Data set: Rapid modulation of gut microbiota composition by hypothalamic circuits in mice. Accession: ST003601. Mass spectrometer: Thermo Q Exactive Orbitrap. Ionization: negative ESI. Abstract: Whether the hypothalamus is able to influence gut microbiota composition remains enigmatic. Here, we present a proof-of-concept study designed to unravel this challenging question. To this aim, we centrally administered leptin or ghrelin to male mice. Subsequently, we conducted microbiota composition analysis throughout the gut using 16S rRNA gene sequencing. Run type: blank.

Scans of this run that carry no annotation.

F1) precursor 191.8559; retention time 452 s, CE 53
61.988:999,
66.010:43,
92.999:48,
99.899:31,
145.864:423,
154.034:31,
163.875:287,
191.857:61

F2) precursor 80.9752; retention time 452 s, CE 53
59.319:747,
71.832:999

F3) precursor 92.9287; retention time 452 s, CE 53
65.015:736,
92.929:999

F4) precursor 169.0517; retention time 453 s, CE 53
79.958:366,
85.031:391,
87.957:425,
91.991:556,
122.896:999,
152.046:402,
169.054:446

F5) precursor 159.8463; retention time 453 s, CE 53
59.964:90,
61.988:356,
62.018:93,
91.991:128,
141.870:999,
159.846:175

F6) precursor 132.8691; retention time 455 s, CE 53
52.033:45,
68.996:380,
71.014:58,
91.990:102,
132.869:999

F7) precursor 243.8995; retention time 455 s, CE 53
61.988:999,
91.994:45,
149.011:31

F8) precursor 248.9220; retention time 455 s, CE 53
61.988:325,
73.007:75,
91.991:149,
99.927:999,
115.922:141,
117.979:81

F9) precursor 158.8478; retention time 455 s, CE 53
53.487:125,
53.676:122,
62.568:118,
69.274:139,
81.790:158,
82.560:147,
90.799:140,
122.508:143,
148.321:145,
158.848:999

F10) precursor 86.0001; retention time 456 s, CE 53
57.668:81,
60.460:78,
65.570:82,
78.191:76,
86.000:999

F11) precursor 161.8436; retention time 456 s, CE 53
91.991:357,
143.867:999,
153.193:211,
161.844:705

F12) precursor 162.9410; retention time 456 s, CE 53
61.988:999,
91.992:145

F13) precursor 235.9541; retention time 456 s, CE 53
61.988:999,
91.992:92,
125.082:51,
171.960:43

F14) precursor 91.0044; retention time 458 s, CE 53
72.621:820,
87.771:999

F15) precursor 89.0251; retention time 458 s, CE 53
61.607:65,
71.014:68,
75.172:59,
77.453:61,
89.025:999

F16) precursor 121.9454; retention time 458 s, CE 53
61.988:999,
119.955:30

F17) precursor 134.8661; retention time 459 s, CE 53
65.014:114,
66.010:85,
92.026:231,
134.867:999

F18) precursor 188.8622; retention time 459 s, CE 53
61.988:999,
142.870:250,
160.880:185,
169.146:95

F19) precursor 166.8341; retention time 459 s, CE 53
68.996:769,
91.001:243,
91.992:281,
135.156:240,
166.836:999

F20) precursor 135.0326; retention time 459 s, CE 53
65.015:458,
91.990:332,
92.026:999,
135.033:668

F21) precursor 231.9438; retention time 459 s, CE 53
61.988:999,
87.905:45,
91.989:79,
91.993:63,
99.927:372,
115.923:67

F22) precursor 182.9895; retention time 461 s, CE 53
68.996:999,
112.987:270

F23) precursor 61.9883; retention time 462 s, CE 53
61.988:999

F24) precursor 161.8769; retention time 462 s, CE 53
72.095:148,
143.866:999,
161.877:834

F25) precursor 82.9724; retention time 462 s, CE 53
67.376:999,
75.818:962

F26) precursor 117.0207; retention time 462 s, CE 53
59.002:177,
73.030:999,
91.993:437,
99.927:632,
117.020:256

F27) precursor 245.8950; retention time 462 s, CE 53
61.988:999

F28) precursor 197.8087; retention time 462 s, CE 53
61.988:850,
82.906:168,
91.991:300,
160.844:277,
162.841:999,
197.810:218

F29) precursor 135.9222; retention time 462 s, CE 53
57.679:104,
61.988:999,
65.275:100,
69.803:103,
72.154:96,
75.246:108,
86.675:138,
91.993:134,
107.484:126,
121.827:118

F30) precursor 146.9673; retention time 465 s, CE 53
61.988:999

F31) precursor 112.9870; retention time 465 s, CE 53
68.996:999,
112.987:36

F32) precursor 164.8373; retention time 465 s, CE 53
61.989:31,
62.079:24,
75.992:26,
79.957:24,
91.992:54,
120.023:28,
121.984:26,
164.837:999

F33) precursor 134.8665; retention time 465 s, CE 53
65.014:100,
91.992:52,
92.026:137,
134.867:999

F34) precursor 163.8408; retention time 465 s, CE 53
61.988:282,
66.010:999,
137.950:207,
145.863:309,
163.841:543

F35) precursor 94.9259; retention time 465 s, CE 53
69.553:424,
73.701:476,
84.567:443,
91.992:999,
94.926:978

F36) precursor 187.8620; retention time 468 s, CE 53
61.988:999,
141.869:668,
159.880:488,
187.862:72

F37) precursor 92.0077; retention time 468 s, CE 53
50.282:826,
58.759:874,
60.603:931,
66.228:958,
81.372:999,
92.012:826

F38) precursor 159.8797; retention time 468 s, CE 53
61.988:363,
91.993:130,
141.869:999,
159.880:670

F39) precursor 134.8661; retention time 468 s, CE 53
65.015:72,
92.026:185,
93.131:44,
134.867:999

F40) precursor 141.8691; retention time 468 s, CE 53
54.919:459,
60.078:616,
97.984:649,
141.870:999

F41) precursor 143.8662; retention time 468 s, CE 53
57.638:777,
59.671:638,
64.396:759,
69.349:636,
98.097:739,
143.867:999

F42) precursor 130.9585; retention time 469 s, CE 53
58.062:499,
86.941:999,
91.990:640,
98.928:549

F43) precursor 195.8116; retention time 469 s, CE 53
61.988:275,
67.067:227,
70.913:217,
91.991:599,
160.844:999

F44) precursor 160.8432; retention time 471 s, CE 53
91.993:8,
160.843:999

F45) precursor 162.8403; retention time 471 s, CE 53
61.988:119,
90.001:7,
91.993:11,
162.841:999

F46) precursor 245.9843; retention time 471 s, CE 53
61.988:999

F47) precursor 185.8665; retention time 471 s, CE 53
61.988:999,
96.087:55,
139.874:623,
139.904:104,
151.805:60,
157.885:450,
184.006:79

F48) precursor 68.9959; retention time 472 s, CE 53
50.005:873,
54.596:907,
63.573:864,
65.346:999

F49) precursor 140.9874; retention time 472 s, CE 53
64.563:999,
116.831:860

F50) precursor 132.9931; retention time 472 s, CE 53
68.996:999,
71.990:121,
78.959:143,
112.987:233,
115.005:237

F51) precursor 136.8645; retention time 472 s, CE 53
50.159:83,
50.642:88,
62.003:96,
64.725:93,
70.843:92,
79.349:99,
136.864:999
